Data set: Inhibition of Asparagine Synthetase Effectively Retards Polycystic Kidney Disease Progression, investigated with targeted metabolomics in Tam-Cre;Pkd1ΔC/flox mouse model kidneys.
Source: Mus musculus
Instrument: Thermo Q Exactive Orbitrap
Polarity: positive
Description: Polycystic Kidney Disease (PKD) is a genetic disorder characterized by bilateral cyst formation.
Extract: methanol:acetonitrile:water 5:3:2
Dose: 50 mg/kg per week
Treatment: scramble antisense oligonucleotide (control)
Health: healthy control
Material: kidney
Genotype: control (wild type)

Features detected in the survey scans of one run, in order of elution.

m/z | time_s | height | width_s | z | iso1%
143.959 | 1 | 1.5e5 | 1 | - | -
89.008 | 2 | 2.3e5 | 13 | - | -
112.520 | 2 | 8.2e4 | 3 | - | -
111.021 | 4 | 2.2e6 | 2 | 1 | 1
74.096 | 4 | 8.8e5 | 2 | - | -
180.990 | 4 | 5.4e5 | 4 | - | -
143.959 | 4 | 1.6e5 | 4 | - | -
99.014 | 4 | 2.3e6 | 35 | - | -
87.004 | 4 | 1.7e6 | 11 | - | -
88.509 | 4 | 1.1e6 | 4 | - | -
121.065 | 4 | 4.2e5 | 5 | - | -
184.986 | 5 | 9.2e5 | 4 | - | -
90.507 | 6 | 6.5e5 | 3 | - | -
118.528 | 6 | 1.4e6 | 10 | - | -
76.039 | 6 | 3.0e5 | 35 | - | -
107.020 | 6 | 2.6e5 | 31 | - | -
98.510 | 6 | 2.5e5 | 4 | - | -
113.029 | 6 | 8.5e4 | 3 | - | -
100.014 | 6 | 2.3e5 | 4 | - | -
156.991 | 7 | 1.9e5 | 9 | - | -
112.520 | 7 | 7.8e4 | 4 | - | -
119.029 | 8 | 1.2e5 | 4 | - | -
88.509 | 8 | 9.6e5 | 1 | - | -
161.970 | 8 | 1.5e5 | 5 | - | -
112.520 | 8 | 9.8e4 | 2 | - | -
158.003 | 9 | 4.8e5 | 19 | - | -
88.509 | 9 | 9.5e5 | 5 | - | -
184.986 | 9 | 8.6e5 | 8 | - | -
115.964 | 9 | 3.1e5 | 3 | - | -
100.014 | 10 | 2.2e5 | 1 | - | -
112.528 | 10 | 8.1e5 | 1 | - | -
98.014 | 10 | 2.5e5 | 2 | - | -
68.993 | 11 | 6.1e5 | 2 | - | -
111.020 | 11 | 2.1e6 | 4 | - | -
112.018 | 11 | 7.9e5 | 2 | - | -
74.096 | 11 | 7.6e5 | 6 | - | -
101.012 | 11 | 9.0e4 | 4 | - | -
115.964 | 12 | 3.0e5 | 3 | - | -
68.993 | 12 | 6.2e5 | 2 | - | -
143.959 | 12 | 1.6e5 | 14 | - | -
113.029 | 12 | 1.0e5 | 2 | - | -
154.990 | 13 | 2.3e6 | 24 | - | -
121.065 | 13 | 4.2e5 | 7 | - | -
282.910 | 13 | 1.9e5 | 33 | - | -
98.014 | 14 | 1.8e5 | 1 | - | -
90.507 | 15 | 7.0e5 | 6 | - | -
241.884 | 15 | 1.5e5 | 28 | - | -
119.029 | 15 | 1.2e5 | 8 | - | -
111.020 | 15 | 2.0e6 | 3 | - | -
118.528 | 15 | 1.0e6 | 4 | - | -
121.065 | 15 | 4.0e5 | 2 | - | -
115.964 | 15 | 2.8e5 | 3 | - | -
68.993 | 16 | 5.5e5 | 3 | - | -
98.514 | 16 | 5.3e5 | 1 | 1 | 9
74.096 | 16 | 6.0e5 | 3 | - | -
113.029 | 16 | 9.0e4 | 2 | - | -
87.004 | 16 | 1.5e6 | 14 | - | -
121.065 | 16 | 3.9e5 | 1 | - | -
73.532 | 17 | 1.2e5 | 2 | - | -
99.514 | 17 | 1.1e5 | 4 | - | -
121.065 | 17 | 3.9e5 | 1 | - | -
156.991 | 17 | 1.9e5 | 22 | - | -
111.021 | 18 | 2.0e6 | 1 | - | -
184.986 | 18 | 8.3e5 | 2 | - | -
118.528 | 18 | 1.2e6 | 7 | - | -
119.029 | 18 | 1.3e5 | 2 | - | -
74.096 | 19 | 6.1e5 | 12 | - | -
186.956 | 19 | 6.2e5 | 14 | - | -
68.993 | 19 | 5.6e5 | 3 | - | -
100.014 | 19 | 2.0e5 | 2 | - | -
121.065 | 19 | 3.9e5 | 3 | - | -
115.964 | 19 | 2.7e5 | 2 | - | -
113.029 | 19 | 7.7e4 | 2 | - | -
184.986 | 20 | 7.6e5 | 2 | - | -
101.012 | 20 | 8.5e4 | 14 | - | -
90.507 | 21 | 6.0e5 | 6 | - | -
172.956 | 21 | 4.6e5 | 4 | - | -
143.959 | 21 | 1.3e5 | 4 | - | -
119.029 | 21 | 1.0e5 | 4 | - | -
186.956 | 21 | 6.7e5 | 2 | - | -
115.964 | 21 | 2.7e5 | 3 | - | -
112.528 | 22 | 9.4e5 | 15 | - | -
98.016 | 22 | 1.0e5 | 21 | - | -
172.956 | 23 | 4.4e5 | 2 | - | -
170.985 | 23 | 1.5e5 | 27 | - | -
68.993 | 23 | 6.1e5 | 8 | - | -
143.959 | 24 | 1.4e5 | 2 | - | -
172.956 | 24 | 4.3e5 | 2 | - | -
115.964 | 24 | 2.6e5 | 3 | - | -
186.956 | 25 | 7.0e5 | 3 | - | -
105.520 | 25 | 3.8e5 | 20 | - | -
119.029 | 25 | 9.6e4 | 2 | - | -
180.990 | 25 | 4.3e5 | 16 | - | -
118.086 | 25 | 4.1e5 | 32 | - | -
149.956 | 25 | 8.6e4 | 16 | - | -
113.029 | 26 | 9.6e4 | 3 | - | -
111.020 | 26 | 2.0e6 | 6 | - | -
118.528 | 26 | 1.2e6 | 4 | - | -
199.988 | 26 | 2.5e5 | 22 | - | -
100.012 | 26 | 5.8e5 | 1 | - | -
119.029 | 26 | 1.1e5 | 1 | - | -
77.999 | 27 | 1.1e6 | 18 | - | -
88.509 | 27 | 8.3e5 | 3 | - | -
90.507 | 27 | 5.8e5 | 1 | - | -
100.014 | 27 | 1.7e5 | 1 | - | -
108.518 | 27 | 1.4e5 | 31 | - | -
184.986 | 27 | 8.1e5 | 11 | - | -
90.507 | 27 | 5.8e5 | 4 | - | -
121.065 | 27 | 4.4e5 | 5 | - | -
143.959 | 27 | 1.4e5 | 5 | - | -
119.029 | 27 | 1.1e5 | 1 | - | -
100.014 | 28 | 1.8e5 | 3 | - | -
115.964 | 28 | 2.6e5 | 2 | - | -
172.956 | 28 | 4.5e5 | 4 | - | -
158.003 | 29 | 4.7e5 | 9 | - | -
121.065 | 29 | 4.1e5 | 9 | - | -
303.884 | 30 | 9.9e4 | 25 | - | -
115.964 | 30 | 2.6e5 | 3 | - | -
68.993 | 30 | 5.8e5 | 4 | - | -
97.969 | 31 | 7.8e4 | 16 | - | -
158.961 | 31 | 2.1e6 | 12 | - | -
111.020 | 31 | 1.8e6 | 9 | - | -
118.528 | 31 | 1.1e6 | 6 | - | -
186.956 | 31 | 7.0e5 | 4 | - | -
143.959 | 31 | 1.3e5 | 2 | - | -
90.507 | 32 | 4.8e5 | 2 | - | -
172.956 | 32 | 4.7e5 | 5 | - | -
119.029 | 33 | 1.2e5 | 4 | - | -
97.515 | 33 | 1.6e6 | 5 | - | -
112.528 | 33 | 8.5e5 | 6 | - | -
90.507 | 33 | 4.8e5 | 2 | - | -
100.014 | 33 | 2.0e5 | 2 | - | -
119.086 | 34 | 6.1e5 | 32 | - | -
68.993 | 34 | 5.8e5 | 2 | - | -
87.004 | 34 | 1.3e6 | 9 | - | -
118.528 | 34 | 1.0e6 | 3 | - | -
88.509 | 34 | 8.9e5 | 8 | - | -
186.956 | 34 | 7.8e5 | 2 | - | -
90.507 | 34 | 5.1e5 | 3 | - | -
172.956 | 34 | 4.3e5 | 2 | - | -
161.970 | 34 | 1.3e5 | 4 | - | -
83.037 | 34 | 2.4e5 | 1 | - | -
159.965 | 34 | 8.8e4 | 26 | - | -
100.011 | 35 | 9.2e5 | 4 | - | -
143.959 | 35 | 1.3e5 | 5 | - | -
73.532 | 35 | 2.3e6 | 1 | - | -
94.045 | 35 | 2.1e6 | 1 | - | -
186.956 | 35 | 6.2e5 | 2 | - | -
74.032 | 36 | 1.8e5 | 2 | - | -
168.444 | 36 | 9.5e4 | 2 | - | -
139.098 | 36 | 9.5e4 | 2 | - | -
112.087 | 36 | 7.8e5 | 3 | 1 | 8
215.103 | 36 | 5.1e5 | 2 | 2 | 21
68.994 | 36 | 3.5e5 | 2 | - | -
94.546 | 36 | 3.0e5 | 2 | - | -
149.597 | 36 | 2.9e5 | 2 | - | -
96.553 | 36 | 2.9e5 | 2 | - | -
109.579 | 36 | 1.6e5 | 2 | - | -
91.542 | 36 | 1.2e5 | 2 | - | -
100.025 | 36 | 1.1e5 | 2 | - | -
225.608 | 36 | 9.9e4 | 1 | - | -
91.045 | 36 | 8.3e4 | 2 | - | -
71.529 | 36 | 8.2e4 | 2 | - | -
81.521 | 36 | 1.6e6 | 1 | - | -
83.536 | 36 | 1.4e6 | 2 | - | -
83.038 | 36 | 1.2e6 | 2 | - | -
102.034 | 36 | 7.4e5 | 2 | - | -
71.029 | 36 | 6.8e5 | 2 | - | -
79.018 | 36 | 6.1e5 | 2 | - | -
83.039 | 36 | 4.4e5 | 2 | - | -
95.044 | 36 | 4.3e5 | 2 | - | -
102.553 | 36 | 4.1e5 | 2 | - | -
123.040 | 36 | 3.7e5 | 2 | - | -
74.531 | 36 | 2.3e5 | 2 | - | -
204.585 | 36 | 1.8e5 | 1 | - | -
408.689 | 36 | 1.7e5 | 2 | 2 | 49
94.547 | 36 | 1.6e5 | 2 | - | -
314.104 | 36 | 1.5e5 | 1 | - | -
110.542 | 36 | 1.5e5 | 2 | - | -
100.014 | 36 | 1.4e5 | 2 | - | -
89.545 | 36 | 1.2e5 | 2 | - | -
144.581 | 36 | 8.0e4 | 1 | - | -
273.950 | 36 | 7.9e4 | 2 | - | -
92.522 | 36 | 7.7e4 | 2 | - | -
147.113 | 36 | 1.9e6 | 1 | 1 | 5
151.035 | 36 | 1.8e6 | 3 | 1 | 5
114.061 | 36 | 1.7e6 | 1 | - | -
212.103 | 36 | 1.3e6 | 2 | 1 | 9
123.594 | 36 | 7.8e5 | 2 | - | -
128.019 | 36 | 6.5e5 | 3 | 1 | 12
125.986 | 36 | 6.2e5 | 2 | - | -
70.013 | 36 | 5.7e5 | 2 | - | -
227.114 | 36 | 5.5e5 | 2 | - | -
110.009 | 36 | 4.1e5 | 2 | 1 | 12
198.087 | 36 | 4.0e5 | 1 | - | -
298.097 | 36 | 3.9e5 | 1 | - | -
99.531 | 36 | 3.5e5 | 2 | - | -
167.013 | 36 | 3.2e5 | 2 | - | -
130.086 | 36 | 3.1e5 | 1 | - | -
163.084 | 36 | 2.8e5 | 1 | - | -
255.939 | 36 | 2.5e5 | 2 | - | -
152.036 | 36 | 2.5e5 | 2 | - | -
158.003 | 36 | 2.4e5 | 2 | - | -
121.570 | 36 | 2.3e5 | 2 | - | -
91.028 | 36 | 1.9e5 | 2 | - | -
133.097 | 36 | 1.8e5 | 1 | - | -
325.161 | 36 | 1.7e5 | 1 | - | -
309.166 | 36 | 1.6e5 | 1 | - | -
104.542 | 36 | 1.6e5 | 1 | - | -
229.155 | 36 | 1.5e5 | 2 | - | -
163.108 | 36 | 1.5e5 | 1 | - | -
114.562 | 36 | 1.4e5 | 1 | - | -
110.071 | 36 | 1.1e5 | 2 | - | -
169.046 | 36 | 1.0e5 | 2 | - | -
168.113 | 36 | 1.0e5 | 1 | - | -
109.076 | 36 | 9.9e4 | 2 | - | -
82.022 | 36 | 9.6e4 | 2 | - | -
124.096 | 36 | 9.5e4 | 2 | - | -
271.917 | 36 | 8.7e4 | 1 | - | -
202.629 | 36 | 8.7e4 | 1 | - | -
149.953 | 36 | 8.7e4 | 2 | - | -
141.051 | 36 | 7.9e4 | 2 | - | -
82.014 | 36 | 7.9e4 | 2 | - | -
88.023 | 36 | 7.7e4 | 3 | - | -
156.077 | 37 | 1.5e6 | 2 | 1 | 6
170.092 | 37 | 7.5e5 | 3 | 1 | 7
241.130 | 37 | 6.0e5 | 2 | 1 | 14
146.165 | 37 | 2.7e5 | 2 | - | -
143.997 | 37 | 1.9e5 | 2 | - | -
161.128 | 37 | 1.1e5 | 3 | - | -
203.223 | 37 | 8.9e4 | 1 | - | -
204.957 | 37 | 2.4e5 | 1 | - | -
220.934 | 37 | 1.8e5 | 1 | - | -
168.919 | 37 | 1.6e5 | 2 | - | -
148.085 | 37 | 1.3e5 | 1 | - | -
140.068 | 37 | 8.2e4 | 2 | - | -
209.946 | 37 | 7.9e4 | 1 | - | -
122.925 | 37 | 2.5e6 | 1 | - | -
304.894 | 37 | 9.5e5 | 2 | - | -
320.868 | 37 | 6.4e5 | 2 | - | -
372.882 | 37 | 4.7e5 | 2 | - | -
440.869 | 37 | 4.5e5 | 2 | - | -
236.907 | 37 | 4.4e5 | 2 | - | -
388.856 | 37 | 3.9e5 | 2 | - | -
272.944 | 37 | 3.5e5 | 1 | - | -
156.042 | 37 | 3.2e5 | 2 | - | -
508.857 | 37 | 2.9e5 | 2 | - | -
355.155 | 37 | 2.7e5 | 2 | - | -
576.844 | 37 | 2.3e5 | 2 | - | -
644.831 | 37 | 1.9e5 | 2 | - | -
263.111 | 37 | 1.6e5 | 1 | - | -
288.918 | 37 | 1.5e5 | 1 | - | -
340.932 | 37 | 1.5e5 | 1 | - | -
408.919 | 37 | 1.4e5 | 1 | - | -
712.819 | 37 | 1.4e5 | 1 | - | -
169.095 | 37 | 1.4e5 | 2 | - | -
288.922 | 37 | 1.3e5 | 1 | - | -
424.894 | 37 | 1.2e5 | 1 | - | -
492.881 | 37 | 1.0e5 | 1 | - | -
560.869 | 37 | 9.2e4 | 1 | - | -
285.093 | 37 | 7.9e4 | 1 | - | -
106.951 | 37 | 2.0e6 | 1 | - | -
188.176 | 37 | 7.5e5 | 2 | - | -
456.843 | 37 | 3.9e5 | 2 | - | -
246.181 | 37 | 3.3e5 | 2 | - | -
524.831 | 37 | 2.6e5 | 2 | - | -
592.818 | 37 | 2.2e5 | 2 | - | -
660.806 | 37 | 2.0e5 | 2 | - | -
728.793 | 37 | 1.6e5 | 2 | - | -
752.830 | 37 | 1.4e5 | 1 | - | -
744.767 | 37 | 1.0e5 | 1 | - | -
298.187 | 37 | 1.0e5 | 3 | - | -
780.807 | 37 | 9.7e4 | 1 | - | -
796.780 | 37 | 9.6e4 | 2 | - | -
731.803 | 37 | 8.0e4 | 2 | - | -
430.914 | 38 | 2.5e6 | 2 | 1 | 7
189.160 | 38 | 2.1e6 | 2 | 1 | 8
650.850 | 38 | 1.7e6 | 2 | 1 | 12
294.939 | 38 | 1.6e6 | 2 | 1 | 5
498.901 | 38 | 1.6e6 | 2 | 1 | 8
425.215 | 38 | 1.4e6 | 3 | 1 | 20
566.889 | 38 | 1.1e6 | 2 | 1 | 10
634.876 | 38 | 7.9e5 | 2 | - | -
854.812 | 38 | 6.0e5 | 2 | - | -
702.864 | 38 | 5.6e5 | 2 | - | -
768.805 | 38 | 4.0e5 | 1 | 1 | 54
692.831 | 38 | 3.6e5 | 2 | - | -
770.851 | 38 | 3.5e5 | 2 | - | -
726.825 | 38 | 3.1e5 | 2 | 1 | 30
632.830 | 38 | 2.7e5 | 1 | - | -
836.792 | 38 | 2.6e5 | 1 | 1 | 31
178.059 | 38 | 2.3e5 | 2 | - | -
838.838 | 38 | 2.3e5 | 2 | - | -
794.811 | 38 | 2.3e5 | 1 | - | -
624.843 | 38 | 1.9e5 | 1 | - | -
684.844 | 38 | 1.9e5 | 1 | - | -
200.041 | 38 | 1.7e5 | 2 | - | -
904.780 | 38 | 1.6e5 | 1 | - | -
862.799 | 38 | 1.5e5 | 1 | - | -
540.805 | 38 | 1.5e5 | 2 | - | -
219.083 | 38 | 1.5e5 | 2 | - | -
197.101 | 38 | 1.4e5 | 2 | - | -
284.137 | 38 | 1.3e5 | 1 | - | -
207.051 | 38 | 1.3e5 | 2 | - | -
735.313 | 38 | 1.2e5 | 1 | - | -
135.003 | 38 | 1.2e5 | 2 | - | -
906.826 | 38 | 1.2e5 | 1 | - | -
608.792 | 38 | 1.1e5 | 2 | - | -
769.307 | 38 | 1.0e5 | 1 | - | -
616.856 | 38 | 9.8e4 | 1 | - | -
268.163 | 38 | 9.3e4 | 1 | - | -
864.767 | 38 | 9.0e4 | 1 | - | -
252.881 | 38 | 8.9e4 | 2 | - | -
880.742 | 38 | 8.9e4 | 1 | - | -
812.755 | 38 | 8.8e4 | 1 | - | -
72.317 | 38 | 8.1e4 | 1 | - | -
666.824 | 38 | 2.5e6 | 2 | 1 | 12
598.837 | 38 | 2.5e6 | 2 | 1 | 8
582.863 | 38 | 2.2e6 | 2 | 1 | 9
734.812 | 38 | 2.1e6 | 2 | 1 | 16
750.785 | 38 | 1.9e6 | 2 | 1 | 23
682.798 | 38 | 1.9e6 | 2 | 1 | 19
614.810 | 38 | 1.9e6 | 1 | 1 | 9
175.119 | 38 | 1.4e6 | 4 | 1 | 7
818.773 | 38 | 1.4e6 | 2 | 1 | 27
265.112 | 38 | 1.3e6 | 2 | 1 | 15
718.838 | 38 | 1.3e6 | 2 | 1 | 14
802.799 | 38 | 1.2e6 | 2 | 1 | 21
441.188 | 38 | 1.2e6 | 2 | 1 | 22
886.760 | 38 | 8.6e5 | 2 | 1 | 35
870.786 | 38 | 8.0e5 | 2 | 1 | 24
786.825 | 38 | 7.9e5 | 2 | - | -
674.811 | 38 | 6.9e5 | 1 | 1 | 30
708.805 | 38 | 6.7e5 | 1 | 1 | 37
742.799 | 38 | 6.0e5 | 1 | 1 | 48
784.779 | 38 | 5.7e5 | 1 | 1 | 51
938.774 | 38 | 5.4e5 | 1 | 1 | 18
700.818 | 38 | 5.0e5 | 1 | 1 | 40
776.792 | 38 | 4.8e5 | 1 | 1 | 47
954.748 | 38 | 4.7e5 | 1 | 1 | 28
810.786 | 38 | 4.4e5 | 1 | 1 | 44
690.785 | 38 | 4.4e5 | 1 | 1 | 60
852.766 | 38 | 4.1e5 | 1 | 1 | 55
640.817 | 38 | 4.0e5 | 1 | 1 | 36
826.760 | 38 | 3.7e5 | 1 | 1 | 82
792.766 | 38 | 3.7e5 | 1 | - | -
970.722 | 38 | 3.5e5 | 1 | - | -
844.779 | 38 | 3.5e5 | 1 | 1 | 51
860.753 | 38 | 3.4e5 | 1 | 1 | 79
922.800 | 38 | 3.3e5 | 1 | - | -
648.804 | 38 | 3.2e5 | 2 | 1 | 60
760.818 | 38 | 3.0e5 | 1 | - | -
793.765 | 38 | 3.0e5 | 1 | - | -
658.837 | 38 | 2.9e5 | 2 | - | -
878.773 | 38 | 2.9e5 | 1 | - | -
894.747 | 38 | 2.5e5 | 1 | 1 | 81
920.754 | 38 | 2.4e5 | 1 | - | -
472.817 | 38 | 2.1e5 | 2 | - | -
176.936 | 38 | 2.0e5 | 2 | - | -
828.806 | 38 | 1.9e5 | 1 | - | -
945.715 | 38 | 1.8e5 | 1 | - | -
876.728 | 38 | 1.8e5 | 1 | - | -
912.767 | 38 | 1.8e5 | 1 | 1 | 52
936.728 | 38 | 1.8e5 | 1 | - | -
205.155 | 38 | 1.7e5 | 2 | - | -
743.300 | 38 | 1.6e5 | 1 | - | -
808.740 | 38 | 1.5e5 | 1 | - | -
785.281 | 38 | 1.4e5 | 1 | - | -
701.319 | 38 | 1.4e5 | 1 | - | -
216.015 | 38 | 1.3e5 | 2 | - | -
946.760 | 38 | 1.3e5 | 1 | - | -
861.256 | 38 | 1.2e5 | 1 | - | -
74.092 | 38 | 1.2e5 | 1 | - | -
777.294 | 38 | 1.2e5 | 1 | - | -
66.538 | 38 | 1.2e5 | 1 | - | -
887.262 | 38 | 1.2e5 | 1 | - | -
676.780 | 38 | 1.2e5 | 2 | - | -
963.735 | 38 | 9.8e4 | 1 | - | -
209.078 | 38 | 9.1e4 | 2 | - | -
75.867 | 38 | 8.9e4 | 1 | - | -
286.952 | 38 | 8.9e4 | 2 | - | -
692.753 | 38 | 8.4e4 | 1 | - | -
268.855 | 38 | 8.2e4 | 2 | - | -
139.048 | 38 | 7.8e4 | 2 | - | -
760.741 | 38 | 7.7e4 | 1 | - | -
488.791 | 38 | 7.7e4 | 2 | - | -
478.836 | 38 | 2.5e6 | 1 | 1 | 9
410.848 | 38 | 2.4e6 | 1 | 1 | 7
546.823 | 38 | 2.0e6 | 1 | 1 | 9
124.923 | 38 | 1.5e6 | 2 | - | -
342.861 | 38 | 1.4e6 | 1 | - | -
766.759 | 38 | 1.1e6 | 1 | 1 | 28
698.772 | 38 | 1.1e6 | 1 | 1 | 21
630.785 | 38 | 9.9e5 | 1 | - | -
562.797 | 38 | 9.1e5 | 1 | - | -
494.810 | 38 | 9.0e5 | 1 | - | -
834.747 | 38 | 8.7e5 | 1 | 1 | 29
902.734 | 38 | 7.8e5 | 1 | 1 | 29
426.822 | 38 | 6.7e5 | 1 | - | -
716.792 | 38 | 6.1e5 | 1 | 1 | 45
